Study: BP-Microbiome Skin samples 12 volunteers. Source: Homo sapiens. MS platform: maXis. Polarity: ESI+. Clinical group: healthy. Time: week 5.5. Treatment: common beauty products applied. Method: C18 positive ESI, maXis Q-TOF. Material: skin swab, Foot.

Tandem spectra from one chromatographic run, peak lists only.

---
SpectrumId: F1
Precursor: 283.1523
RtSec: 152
moz: [125.0557, 127.0958, 131.0822, 135.0792, 207.1422, 215.0791, 221.1209, 265.1367, 267.1617, 281.1371]
int: [630, 717, 521, 684, 576, 630, 586, 999, 619, 532]

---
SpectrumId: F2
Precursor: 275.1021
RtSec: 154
moz: [153.1256, 156.0843, 159.0927, 160.0951, 183.0960, 184.0764, 202.0871, 241.1448, 258.1526, 275.1033]
int: [192, 241, 999, 309, 211, 530, 765, 202, 202, 378]

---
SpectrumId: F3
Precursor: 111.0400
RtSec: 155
moz: [89.5067, 97.0270, 98.5118, 99.0148, 99.5298, 99.6766]
int: [426, 598, 999, 581, 426, 164]

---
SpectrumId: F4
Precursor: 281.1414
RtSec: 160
moz: [167.0184, 176.0310, 189.0964, 216.0804, 219.1213, 252.1936, 265.0701, 265.1445, 267.1845, 281.1426]
int: [306, 493, 425, 387, 393, 412, 287, 412, 293, 999]

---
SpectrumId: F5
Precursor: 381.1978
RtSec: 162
moz: [143.1299, 193.0368, 212.1014, 228.0054, 247.1460, 277.1145, 315.0611, 351.7075, 363.2019, 379.6624]
int: [931, 753, 794, 807, 767, 753, 767, 807, 807, 999]

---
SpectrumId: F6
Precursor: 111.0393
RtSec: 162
moz: [79.0156, 90.0001, 99.0168]
int: [999, 954, 969]

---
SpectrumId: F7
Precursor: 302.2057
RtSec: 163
moz: [99.0445, 132.1039, 139.0778, 143.1159, 155.0727, 171.1137, 172.1101, 181.0807, 204.0269, 302.2087]
int: [325, 277, 344, 296, 287, 999, 272, 349, 277, 406]

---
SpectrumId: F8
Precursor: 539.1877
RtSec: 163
moz: [265.0701, 267.1631, 278.1379, 295.1496, 316.1629, 344.1542, 477.7731, 510.0063, 521.2009, 539.1845]
int: [487, 469, 504, 495, 487, 539, 504, 487, 573, 999]

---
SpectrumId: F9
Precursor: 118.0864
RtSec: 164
moz: [117.0517, 117.9567, 118.0849, 118.5404]
int: [365, 371, 999, 160]

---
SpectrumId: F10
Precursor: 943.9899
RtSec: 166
moz: [163.0778, 177.0929, 271.1145, 418.9902, 459.0072, 558.6337, 727.2626, 825.9334, 934.5397, 943.9932]
int: [378, 446, 405, 405, 412, 446, 432, 405, 479, 999]

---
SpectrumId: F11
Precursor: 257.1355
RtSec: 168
moz: [144.1089, 179.0771, 181.1248, 219.0153, 220.1376, 239.1492, 240.9102, 241.1490, 255.0332, 257.1334]
int: [533, 493, 420, 393, 506, 386, 400, 386, 506, 999]

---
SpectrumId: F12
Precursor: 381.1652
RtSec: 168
moz: [139.0473, 153.0493, 159.0938, 207.1365, 306.1063, 321.2019, 350.7869, 363.1912, 379.1858, 381.1659]
int: [315, 218, 233, 226, 222, 222, 276, 254, 419, 999]

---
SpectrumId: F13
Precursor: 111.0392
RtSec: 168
moz: [90.5232, 98.5124, 99.0128, 100.0281, 100.1614]
int: [428, 999, 428, 260, 185]

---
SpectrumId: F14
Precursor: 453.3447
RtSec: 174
moz: [86.0991, 181.0445, 199.0581, 209.0781, 226.1959, 329.6725, 340.2634, 360.1985, 421.9292, 453.3454]
int: [703, 999, 814, 537, 537, 675, 564, 721, 555, 638]

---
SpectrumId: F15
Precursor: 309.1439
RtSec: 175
moz: [99.0812, 120.0842, 139.0505, 210.0536, 220.0661, 291.1310, 293.1549, 307.1071, 307.1488, 309.1442]
int: [168, 151, 233, 112, 135, 128, 115, 229, 156, 999]

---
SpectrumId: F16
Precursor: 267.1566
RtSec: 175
moz: [83.0886, 99.0464, 196.9759, 204.0836, 205.1557, 232.8697, 243.2113, 250.1142, 262.8189, 267.1546]
int: [138, 152, 150, 131, 138, 129, 202, 136, 136, 999]

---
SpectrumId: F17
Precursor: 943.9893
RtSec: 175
moz: [181.0539, 229.1112, 343.1001, 457.0160, 496.1307, 624.5800, 629.5929, 673.8658, 889.2971, 943.9884]
int: [337, 389, 305, 379, 331, 294, 352, 373, 294, 999]

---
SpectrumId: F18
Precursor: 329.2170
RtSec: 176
moz: [109.1024, 155.1050, 226.0672, 253.1256, 258.0963, 277.0745, 287.1366, 289.0711, 294.1870, 329.2161]
int: [239, 322, 219, 226, 275, 242, 392, 219, 226, 999]

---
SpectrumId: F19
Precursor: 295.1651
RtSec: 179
moz: [100.0501, 121.0412, 139.0502, 153.0912, 165.0511, 191.1054, 221.1191, 255.1222, 277.1714, 295.1668]
int: [115, 120, 289, 109, 135, 130, 145, 113, 124, 999]

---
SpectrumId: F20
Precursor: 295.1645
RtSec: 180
moz: [88.9884, 139.0531, 161.0975, 221.1143, 229.9938, 234.0666, 237.1056, 250.1364, 275.9641, 295.1607]
int: [230, 215, 222, 260, 226, 234, 260, 215, 241, 999]

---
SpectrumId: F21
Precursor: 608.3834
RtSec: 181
moz: [89.0625, 161.1188, 231.1016, 263.1479, 283.0162, 321.2022, 381.1784, 529.2466, 591.3652, 608.3922]
int: [184, 233, 207, 181, 217, 210, 194, 200, 359, 999]

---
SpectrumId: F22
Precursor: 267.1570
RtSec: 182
moz: [107.8540, 111.0464, 115.0729, 173.0974, 191.1028, 215.0677, 248.1565, 249.0686, 250.1530, 267.1560]
int: [63, 48, 49, 51, 105, 54, 48, 47, 105, 999]

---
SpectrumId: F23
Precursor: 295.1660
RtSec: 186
moz: [122.1077, 139.0526, 151.1127, 158.9936, 162.0588, 169.1782, 194.9972, 197.0233, 221.1150, 295.1631]
int: [266, 225, 280, 234, 339, 348, 289, 307, 284, 999]

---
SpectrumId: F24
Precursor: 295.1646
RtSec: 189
moz: [115.1091, 122.0419, 139.0501, 145.0317, 145.0604, 149.0621, 226.8811, 237.1148, 279.1812, 295.1628]
int: [205, 174, 285, 217, 180, 205, 192, 174, 183, 999]

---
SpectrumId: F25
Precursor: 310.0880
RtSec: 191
moz: [101.0617, 117.0711, 131.0891, 183.1356, 191.0780, 209.0954, 263.1060, 265.8442, 291.0998, 293.1755]
int: [698, 594, 551, 835, 551, 844, 861, 551, 999, 620]

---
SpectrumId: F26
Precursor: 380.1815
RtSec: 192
moz: [95.0497, 133.0905, 179.0986, 191.1165, 209.1442, 234.9342, 243.1526, 248.1409, 265.1414, 361.1104]
int: [369, 430, 415, 389, 430, 343, 348, 999, 364, 374]

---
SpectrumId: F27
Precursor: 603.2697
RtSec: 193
moz: [167.0710, 227.0616, 245.0673, 263.0800, 264.0778, 415.1632, 416.1670, 433.1718, 434.1771, 600.2979]
int: [122, 284, 191, 408, 154, 999, 266, 182, 151, 122]

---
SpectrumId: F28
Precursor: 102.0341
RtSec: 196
moz: [88.0215, 99.5309]
int: [999, 429]

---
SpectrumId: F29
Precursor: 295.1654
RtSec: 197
moz: [121.0380, 122.0441, 158.9662, 184.0785, 203.1081, 223.1181, 259.1485, 277.1548, 279.1269, 295.1656]
int: [452, 237, 222, 283, 280, 230, 222, 700, 234, 999]

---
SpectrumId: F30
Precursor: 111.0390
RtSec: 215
moz: [88.0215, 99.0069, 102.0364, 105.0136]
int: [999, 388, 529, 581]

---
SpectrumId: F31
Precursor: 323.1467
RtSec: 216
moz: [99.0465, 111.9826, 114.0876, 115.0750, 189.1238, 246.0845, 247.1429, 289.1796, 310.1124, 323.1467]
int: [441, 393, 413, 413, 331, 344, 413, 448, 386, 999]

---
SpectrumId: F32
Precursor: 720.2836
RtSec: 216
moz: [140.0431, 157.0694, 163.0753, 181.0485, 199.0578, 199.0797, 254.1468, 325.0943, 331.1468, 343.1020]
int: [178, 196, 172, 999, 191, 183, 225, 244, 257, 387]

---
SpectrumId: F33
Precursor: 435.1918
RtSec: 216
moz: [107.0509, 121.0423, 133.0648, 139.0489, 245.1437, 381.1125, 401.2694, 417.1821, 418.1831, 435.1893]
int: [242, 266, 199, 147, 136, 130, 138, 484, 147, 999]

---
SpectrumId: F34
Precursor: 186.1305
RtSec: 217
moz: [85.9616, 97.0525, 127.0915, 146.1062, 162.0007, 163.1159, 164.1166, 169.1266, 181.1233, 186.1299]
int: [488, 363, 807, 466, 370, 859, 370, 370, 392, 999]

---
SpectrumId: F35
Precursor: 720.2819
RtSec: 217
moz: [124.0486, 140.0548, 181.0500, 182.0585, 199.0545, 257.0502, 373.0562, 391.1949, 472.1844, 507.1105]
int: [669, 779, 999, 522, 578, 522, 586, 632, 669, 559]

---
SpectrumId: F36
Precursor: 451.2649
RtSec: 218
moz: [125.0580, 143.1038, 173.0843, 213.1102, 231.1187, 258.0871, 275.1721, 428.7228, 449.2483, 449.7444]
int: [827, 758, 735, 815, 655, 758, 999, 700, 850, 666]

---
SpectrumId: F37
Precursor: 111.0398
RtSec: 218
moz: [88.0226, 94.0716, 100.0342]
int: [999, 596, 644]

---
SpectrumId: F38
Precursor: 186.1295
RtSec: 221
moz: [77.0036, 84.9637, 127.0982, 143.9966, 145.1083, 162.0058, 163.1134, 167.1033, 169.0181, 181.1266]
int: [384, 392, 638, 484, 515, 453, 999, 415, 469, 860]

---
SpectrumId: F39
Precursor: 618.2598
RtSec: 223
moz: [177.0612, 181.0540, 189.9750, 207.9787, 255.2420, 276.1193, 544.7245, 613.3585, 615.3442, 618.2583]
int: [451, 317, 312, 322, 349, 365, 333, 430, 333, 999]

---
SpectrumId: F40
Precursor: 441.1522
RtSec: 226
moz: [115.1092, 120.0822, 131.0869, 153.0896, 184.1028, 195.1167, 385.2296, 407.2490, 425.2055, 441.1475]
int: [350, 285, 340, 310, 305, 325, 320, 335, 300, 999]

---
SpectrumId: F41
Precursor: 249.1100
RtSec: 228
moz: [84.0427, 101.0588, 115.0772, 116.1159, 205.1331, 230.0995, 231.0987, 231.1410, 238.0709, 249.1061]
int: [421, 335, 521, 378, 450, 328, 435, 278, 243, 999]

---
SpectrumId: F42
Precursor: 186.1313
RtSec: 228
moz: [95.0207, 125.9878, 127.0933, 139.1107, 162.0104, 163.1142, 164.1127, 169.1189, 181.1232, 186.1316]
int: [300, 549, 364, 277, 300, 999, 525, 277, 225, 410]

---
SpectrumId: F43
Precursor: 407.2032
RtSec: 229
moz: [115.0708, 125.0984, 139.0802, 173.1549, 227.1298, 229.1686, 249.1439, 293.1416, 304.0580, 374.1860]
int: [427, 398, 434, 500, 999, 398, 434, 391, 514, 376]

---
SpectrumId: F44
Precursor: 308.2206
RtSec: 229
moz: [99.0880, 152.0722, 156.0670, 179.0693, 193.1397, 245.9660, 248.0906, 285.1035, 290.2148, 301.6915]
int: [648, 648, 946, 689, 972, 810, 716, 770, 999, 823]

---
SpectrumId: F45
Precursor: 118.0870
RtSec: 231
moz: [98.5131, 118.0869]
int: [210, 999]

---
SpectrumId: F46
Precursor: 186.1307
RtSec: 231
moz: [95.0865, 99.0604, 111.0505, 126.0113, 143.0884, 163.1149, 169.0852, 169.1266, 182.1336, 186.1278]
int: [445, 366, 372, 372, 457, 999, 378, 323, 360, 920]

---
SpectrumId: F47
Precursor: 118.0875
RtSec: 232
moz: [116.9657, 118.0626, 118.0873, 118.1209]
int: [38, 152, 999, 79]

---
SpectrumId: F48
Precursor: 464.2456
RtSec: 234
moz: [83.0506, 139.0755, 177.0876, 188.0809, 200.1160, 201.1381, 252.0831, 414.2105, 427.2447, 449.2279]
int: [782, 710, 770, 662, 662, 855, 878, 722, 999, 746]

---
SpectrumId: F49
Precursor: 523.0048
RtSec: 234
moz: [118.0863, 133.0859, 213.1246, 221.1418, 318.0816, 336.1651, 378.0913, 466.0830, 507.4953, 521.3055]
int: [508, 770, 516, 590, 500, 516, 557, 475, 565, 999]

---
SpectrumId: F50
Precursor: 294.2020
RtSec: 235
moz: [95.0981, 152.0795, 161.0936, 203.1391, 211.1730, 218.0721, 226.0972, 236.0018, 264.1388, 284.1275]
int: [734, 749, 867, 808, 691, 999, 852, 734, 779, 749]

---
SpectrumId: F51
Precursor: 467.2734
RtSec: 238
moz: [137.0574, 157.1218, 171.1023, 213.1160, 227.1298, 229.1505, 251.1089, 279.1734, 447.2364, 467.2737]
int: [288, 180, 160, 162, 212, 165, 157, 196, 157, 999]

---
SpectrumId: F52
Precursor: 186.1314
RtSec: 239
moz: [99.0762, 121.0666, 123.1182, 127.0937, 145.0988, 163.1158, 169.1215, 181.0327, 183.1223, 186.1302]
int: [491, 532, 370, 298, 387, 999, 725, 338, 483, 387]

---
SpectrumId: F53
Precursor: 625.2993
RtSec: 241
moz: [109.0673, 175.1171, 209.0797, 249.9007, 267.1522, 289.0884, 333.2050, 370.1286, 419.1859, 481.6921]
int: [359, 432, 999, 365, 331, 399, 354, 337, 337, 421]

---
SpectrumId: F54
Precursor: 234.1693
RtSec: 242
moz: [111.0443, 127.0735, 146.0438, 155.0654, 195.2278, 217.1359, 218.1075, 224.0931]
int: [571, 247, 532, 247, 597, 701, 519, 999]

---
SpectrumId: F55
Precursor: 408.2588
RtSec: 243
moz: [164.1077, 165.0921, 173.1340, 175.1251, 189.1157, 231.1273, 355.2419, 373.2226, 387.2105, 406.2387]
int: [323, 349, 336, 340, 292, 340, 362, 999, 358, 367]

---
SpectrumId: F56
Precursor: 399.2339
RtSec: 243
moz: [177.1090, 180.0977, 191.1069, 193.0812, 238.7832, 250.1711, 265.1383, 281.2133, 331.1110, 399.2319]
int: [248, 252, 244, 280, 309, 248, 252, 288, 240, 999]

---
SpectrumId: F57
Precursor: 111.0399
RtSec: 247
moz: [88.0232, 98.5117, 99.5342]
int: [530, 999, 492]

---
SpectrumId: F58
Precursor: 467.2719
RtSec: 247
moz: [121.0386, 129.0804, 139.0506, 202.1037, 211.1346, 245.1314, 283.1201, 433.2600, 449.2693, 467.2760]
int: [232, 251, 468, 221, 221, 236, 232, 232, 247, 999]

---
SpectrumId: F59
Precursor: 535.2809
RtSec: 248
moz: [110.0703, 177.1155, 239.1151, 243.1466, 307.1302, 329.2038, 340.7333, 353.1035, 403.0597, 428.2621]
int: [810, 891, 985, 931, 972, 999, 797, 837, 851, 878]

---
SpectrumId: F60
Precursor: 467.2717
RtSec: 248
moz: [121.0411, 155.0357, 175.1462, 179.0881, 267.1631, 289.1696, 378.2155, 443.7613, 449.2575, 467.2716]
int: [561, 241, 237, 266, 241, 248, 248, 255, 324, 999]

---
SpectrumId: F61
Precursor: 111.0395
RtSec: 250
moz: [79.0935, 87.0068, 88.0225, 96.0057, 99.0149, 99.0842]
int: [107, 999, 433, 173, 486, 73]

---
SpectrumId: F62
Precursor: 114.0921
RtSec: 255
moz: [97.0623, 114.0913]
int: [96, 999]

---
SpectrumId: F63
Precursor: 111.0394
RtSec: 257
moz: [79.0210, 87.0024, 97.0310, 99.0170]
int: [410, 999, 417, 453]

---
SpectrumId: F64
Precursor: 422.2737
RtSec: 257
moz: [125.0965, 217.1406, 227.1275, 228.1376, 245.1378, 369.2264, 387.2388, 387.2953, 388.2390, 405.2436]
int: [352, 260, 256, 175, 545, 420, 999, 190, 422, 287]

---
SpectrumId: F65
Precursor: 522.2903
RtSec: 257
moz: [173.1314, 175.1013, 177.1169, 177.1645, 227.1202, 233.1303, 245.0908, 281.1399, 359.2448, 508.0153]
int: [592, 740, 555, 583, 546, 573, 610, 546, 999, 573]

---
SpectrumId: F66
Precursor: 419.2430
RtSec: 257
moz: [91.0328, 97.1133, 189.1110, 199.1358, 213.1102, 217.1444, 227.1264, 237.1700, 245.1373, 387.2362]
int: [128, 126, 372, 138, 126, 234, 188, 124, 262, 999]

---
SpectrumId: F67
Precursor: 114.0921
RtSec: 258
moz: [83.0381, 105.0505, 114.0940]
int: [197, 144, 999]

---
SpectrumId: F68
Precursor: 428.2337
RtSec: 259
moz: [99.0467, 123.0793, 143.1069, 145.0990, 164.1155, 259.2065, 369.1393, 375.2535, 393.2073, 395.2671]
int: [607, 999, 539, 558, 568, 744, 754, 862, 568, 597]

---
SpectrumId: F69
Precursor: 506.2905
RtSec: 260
moz: [183.0955, 185.0861, 212.1248, 251.1249, 251.8121, 292.0027, 366.0974, 471.1703, 490.2776, 498.5567]
int: [521, 504, 606, 999, 529, 709, 538, 709, 521, 521]

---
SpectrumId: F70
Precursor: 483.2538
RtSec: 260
moz: [107.0649, 159.1217, 173.1002, 191.1058, 228.1348, 239.1319, 249.1661, 443.8913, 447.1516, 451.2934]
int: [572, 718, 545, 999, 518, 536, 536, 590, 572, 608]

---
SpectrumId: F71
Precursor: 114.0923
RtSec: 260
moz: [107.8727, 114.0928]
int: [136, 999]

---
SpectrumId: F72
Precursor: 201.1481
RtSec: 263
moz: [133.9749, 159.9778, 177.9829, 180.0229, 182.9715, 183.1416, 201.1513]
int: [462, 509, 527, 537, 314, 999, 500]

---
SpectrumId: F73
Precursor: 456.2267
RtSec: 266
moz: [205.1530, 239.1240, 240.1317, 245.1437, 281.1298, 281.1798, 338.0779, 393.2156, 453.3433, 456.2280]
int: [197, 958, 437, 241, 265, 197, 225, 209, 217, 999]

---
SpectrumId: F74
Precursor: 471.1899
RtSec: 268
moz: [93.0736, 213.1132, 227.0625, 263.0880, 271.1278, 271.1965, 301.0965, 395.8761, 437.2898, 471.1923]
int: [437, 375, 601, 426, 358, 403, 840, 386, 431, 999]

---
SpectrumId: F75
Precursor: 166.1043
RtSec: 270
moz: [107.0500, 123.1227, 124.0885, 149.0547, 149.0816]
int: [999, 580, 359, 529, 487]

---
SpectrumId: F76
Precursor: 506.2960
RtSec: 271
moz: [133.0860, 142.0831, 163.0373, 227.1229, 245.1469, 257.1969, 283.1575, 356.1844, 477.1567, 504.1515]
int: [466, 541, 458, 500, 999, 674, 541, 533, 508, 458]

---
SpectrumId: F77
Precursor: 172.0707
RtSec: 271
moz: [135.9727, 143.0729, 153.9756, 172.0685]
int: [599, 999, 835, 799]

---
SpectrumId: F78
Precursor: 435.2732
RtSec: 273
moz: [125.0936, 139.0497, 203.1251, 217.1367, 227.1276, 276.0830, 381.2251, 401.2490, 433.2675, 435.2737]
int: [471, 623, 488, 431, 767, 448, 448, 679, 999, 679]

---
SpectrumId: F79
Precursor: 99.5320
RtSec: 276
moz: [88.0245, 99.5330]
int: [753, 999]

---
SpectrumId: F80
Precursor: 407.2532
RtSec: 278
moz: [139.0506, 141.1297, 179.1545, 224.1734, 331.2266, 346.8666, 380.8836, 389.2393, 392.1746, 407.2526]
int: [488, 166, 130, 100, 120, 124, 112, 191, 117, 999]

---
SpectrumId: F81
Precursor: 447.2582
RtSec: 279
moz: [129.0736, 133.0643, 162.0008, 227.1299, 250.1429, 261.1076, 281.1367, 311.2198, 366.2266, 410.1749]
int: [752, 999, 613, 791, 633, 811, 801, 633, 663, 742]

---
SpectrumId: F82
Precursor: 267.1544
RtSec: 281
moz: [95.0518, 107.0546, 126.0873, 163.0044, 209.1531, 233.1615, 234.2190, 249.1755, 264.2345, 267.1548]
int: [561, 730, 561, 528, 505, 471, 471, 505, 674, 999]

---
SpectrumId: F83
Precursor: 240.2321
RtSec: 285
moz: [85.0995, 135.0634, 138.9703, 183.1789, 189.0886, 200.1276, 207.0998, 210.2328, 223.2075, 240.2327]
int: [62, 73, 51, 56, 72, 70, 52, 101, 52, 999]

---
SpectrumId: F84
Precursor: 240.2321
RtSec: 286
moz: [96.0525, 163.0730, 183.1736, 186.0909, 195.0725, 201.9117, 205.2046, 219.1335, 223.9565, 240.2330]
int: [260, 141, 264, 150, 184, 123, 159, 135, 150, 999]

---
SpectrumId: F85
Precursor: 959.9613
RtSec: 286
moz: [113.0223, 121.0996, 268.1119, 334.2077, 346.3378, 353.1710, 498.2906, 796.8696, 902.1979, 959.9528]
int: [518, 572, 545, 554, 518, 509, 490, 527, 509, 999]

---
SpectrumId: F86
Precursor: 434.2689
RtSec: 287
moz: [101.0629, 161.0863, 209.0813, 251.0872, 262.2204, 273.1745, 398.2374, 398.8326, 415.2314, 432.1454]
int: [787, 724, 999, 774, 737, 737, 699, 712, 787, 737]

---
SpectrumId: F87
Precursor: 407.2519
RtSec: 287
moz: [81.0162, 121.0383, 139.0505, 140.0562, 205.1106, 205.1903, 293.1862, 369.2117, 405.2300, 407.2502]
int: [107, 175, 287, 117, 108, 108, 147, 119, 159, 999]

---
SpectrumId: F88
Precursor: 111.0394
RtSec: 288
moz: [74.9779, 88.0235, 97.0331, 97.0507, 99.0110]
int: [684, 999, 876, 233, 862]

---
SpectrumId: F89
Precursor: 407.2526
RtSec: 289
moz: [83.0235, 119.0887, 139.0492, 155.1434, 317.0120, 353.2790, 387.1994, 391.1321, 392.2101, 407.2513]
int: [199, 220, 409, 180, 199, 193, 193, 180, 202, 999]

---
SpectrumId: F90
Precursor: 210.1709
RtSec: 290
moz: [100.0989, 105.0367, 117.0969, 123.9688, 138.1323, 138.9489, 149.0573, 151.0736, 175.0975, 195.1242]
int: [539, 357, 481, 350, 343, 350, 707, 460, 496, 999]

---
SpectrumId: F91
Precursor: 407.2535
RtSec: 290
moz: [139.0503, 177.1247, 188.1327, 227.1226, 325.1010, 369.2340, 378.2383, 387.3198, 388.7804, 407.2510]
int: [568, 253, 240, 219, 212, 212, 226, 226, 209, 999]

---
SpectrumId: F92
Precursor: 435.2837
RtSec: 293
moz: [97.1074, 110.1036, 125.0944, 139.0506, 194.0131, 199.0208, 228.1976, 241.1265, 295.1429, 435.2880]
int: [122, 109, 134, 529, 111, 111, 122, 111, 149, 999]

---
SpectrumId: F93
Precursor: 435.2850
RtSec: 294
moz: [109.1004, 121.0456, 125.0972, 139.0499, 251.2380, 369.2379, 383.6782, 429.2497, 433.2626, 435.2846]
int: [137, 75, 88, 442, 76, 78, 105, 73, 121, 999]

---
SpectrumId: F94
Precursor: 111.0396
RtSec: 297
moz: [87.0025, 99.0149]
int: [890, 999]

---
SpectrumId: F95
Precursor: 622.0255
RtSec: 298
moz: [123.1139, 243.1312, 258.0778, 307.2001, 324.1988, 341.2841, 401.2500, 406.1389, 472.3016, 537.1223]
int: [516, 685, 540, 999, 459, 500, 475, 459, 459, 516]

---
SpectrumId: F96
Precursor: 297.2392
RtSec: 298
moz: [135.0818, 152.1067, 197.1911, 205.1760, 251.2586, 254.9417, 278.2437, 279.2338, 280.2642, 281.2576]
int: [252, 225, 214, 244, 293, 218, 229, 237, 999, 364]

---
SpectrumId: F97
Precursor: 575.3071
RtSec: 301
moz: [126.0917, 213.1121, 213.2003, 229.1266, 245.1376, 305.0191, 387.1937, 387.2148, 401.2154, 563.4654]
int: [446, 815, 460, 453, 999, 588, 631, 489, 808, 475]

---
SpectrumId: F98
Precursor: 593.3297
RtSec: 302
moz: [147.1100, 227.1322, 387.1994, 389.1924, 401.2139, 521.3365, 535.3470, 557.3016, 558.3224, 590.3345]
int: [256, 999, 468, 267, 238, 263, 238, 282, 311, 245]

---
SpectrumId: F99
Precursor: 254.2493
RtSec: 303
moz: [89.0616, 107.0855, 147.1197, 163.0805, 224.2332, 235.1265, 236.2404, 237.1396, 237.2100, 254.2464]
int: [224, 183, 135, 215, 99, 234, 163, 160, 115, 999]

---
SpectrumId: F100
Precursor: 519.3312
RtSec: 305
moz: [133.0700, 247.1057, 273.1678, 280.2542, 290.2153, 301.1708, 368.9099, 411.2024, 460.3121, 519.3334]
int: [621, 579, 537, 504, 487, 537, 579, 487, 495, 999]

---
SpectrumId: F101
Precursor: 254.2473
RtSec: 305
moz: [163.0780, 170.0562, 183.1709, 201.0876, 201.9766, 227.1279, 238.2338, 239.1452, 239.1982, 243.1250]
int: [736, 710, 644, 697, 749, 986, 618, 789, 999, 776]

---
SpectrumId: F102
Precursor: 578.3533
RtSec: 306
moz: [171.1008, 207.1112, 213.1100, 358.0705, 387.2390, 401.2168, 486.1224, 543.3130, 561.3356, 562.3280]
int: [545, 510, 915, 510, 692, 985, 601, 657, 999, 538]

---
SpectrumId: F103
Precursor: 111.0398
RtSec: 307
moz: [87.0059, 96.0077, 96.0622, 99.0130, 111.0402]
int: [900, 999, 366, 929, 859]

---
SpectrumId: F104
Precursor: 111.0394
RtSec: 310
moz: [96.0135, 97.0291, 97.0663, 99.0132]
int: [999, 956, 753, 767]

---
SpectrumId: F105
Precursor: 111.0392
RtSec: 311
moz: [79.0970, 87.0043, 87.0859, 88.0258, 91.0290, 96.0115, 98.9575, 100.0064, 100.0323, 111.0401]
int: [159, 513, 610, 999, 734, 442, 159, 300, 424, 539]

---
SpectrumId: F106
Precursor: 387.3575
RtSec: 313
moz: [132.0652, 160.0976, 227.0610, 233.0794, 263.2385, 268.2652, 273.1381, 332.2913, 385.0815, 385.1869]
int: [312, 224, 212, 260, 248, 999, 232, 212, 232, 212]

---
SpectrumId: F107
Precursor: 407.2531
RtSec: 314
moz: [121.0371, 171.1154, 294.8904, 340.0401, 364.2055, 370.2664, 387.2809, 388.2440, 389.2407, 407.2507]
int: [340, 295, 314, 333, 282, 340, 282, 371, 723, 999]

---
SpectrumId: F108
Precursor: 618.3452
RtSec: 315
moz: [96.0856, 187.0988, 207.1381, 228.1267, 288.1935, 413.2130, 583.3211, 584.3049, 601.3096, 618.3430]
int: [583, 541, 524, 891, 558, 816, 999, 966, 691, 799]

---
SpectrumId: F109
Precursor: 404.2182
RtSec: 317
moz: [167.1290, 186.1205, 190.1012, 275.0682, 323.1292, 325.6678, 331.1313, 369.2037, 387.1875, 388.1891]
int: [356, 350, 343, 593, 443, 425, 999, 343, 924, 506]

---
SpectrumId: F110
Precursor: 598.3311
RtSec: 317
moz: [100.0402, 167.1110, 227.1269, 257.1555, 413.0546, 525.3395, 543.6027, 551.8561, 596.3739, 598.3283]
int: [384, 338, 338, 384, 313, 434, 293, 293, 303, 999]

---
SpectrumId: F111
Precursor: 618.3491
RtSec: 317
moz: [127.1117, 143.1086, 158.9662, 199.1331, 245.1469, 253.1829, 262.1751, 331.9688, 583.3196, 616.4694]
int: [960, 779, 934, 791, 856, 804, 999, 882, 791, 804]

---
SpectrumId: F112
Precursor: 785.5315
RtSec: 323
moz: [161.0913, 268.2632, 269.2699, 271.9207, 277.1380, 371.3271, 372.3222, 385.2260, 437.1932, 438.2021]
int: [126, 999, 198, 135, 154, 250, 164, 135, 383, 219]

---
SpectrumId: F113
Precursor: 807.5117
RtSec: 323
moz: [129.0691, 268.2614, 290.2420, 335.3035, 358.2549, 393.3085, 437.1965, 438.2010, 729.1842, 805.4188]
int: [380, 928, 625, 554, 458, 921, 999, 483, 387, 425]

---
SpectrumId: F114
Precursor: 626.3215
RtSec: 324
moz: [173.0870, 243.2054, 307.1510, 311.0094, 337.1064, 353.1631, 417.2345, 437.1983, 477.2522, 623.0117]
int: [866, 812, 852, 773, 773, 999, 892, 985, 733, 773]

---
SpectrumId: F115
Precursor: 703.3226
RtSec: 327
moz: [185.1347, 302.1306, 324.1673, 344.2247, 361.2109, 363.1593, 364.1564, 365.2573, 381.1693, 671.4283]
int: [125, 129, 167, 117, 114, 999, 180, 112, 268, 119]

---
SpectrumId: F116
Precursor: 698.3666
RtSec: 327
moz: [176.0897, 185.0997, 243.1374, 247.1806, 265.1935, 323.1639, 324.1671, 361.2147, 565.1610, 580.2990]
int: [228, 240, 240, 287, 257, 999, 270, 228, 266, 266]

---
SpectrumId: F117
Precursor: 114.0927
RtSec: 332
moz: [113.0624, 113.9943, 114.0347, 114.0929, 114.1217]
int: [244, 185, 185, 999, 71]

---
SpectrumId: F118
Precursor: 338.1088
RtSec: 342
moz: [97.1035, 101.0629, 177.0667, 203.1082, 275.1492, 278.9743, 293.1996, 316.6653, 321.3126, 336.2028]
int: [673, 606, 528, 595, 528, 999, 572, 629, 516, 584]
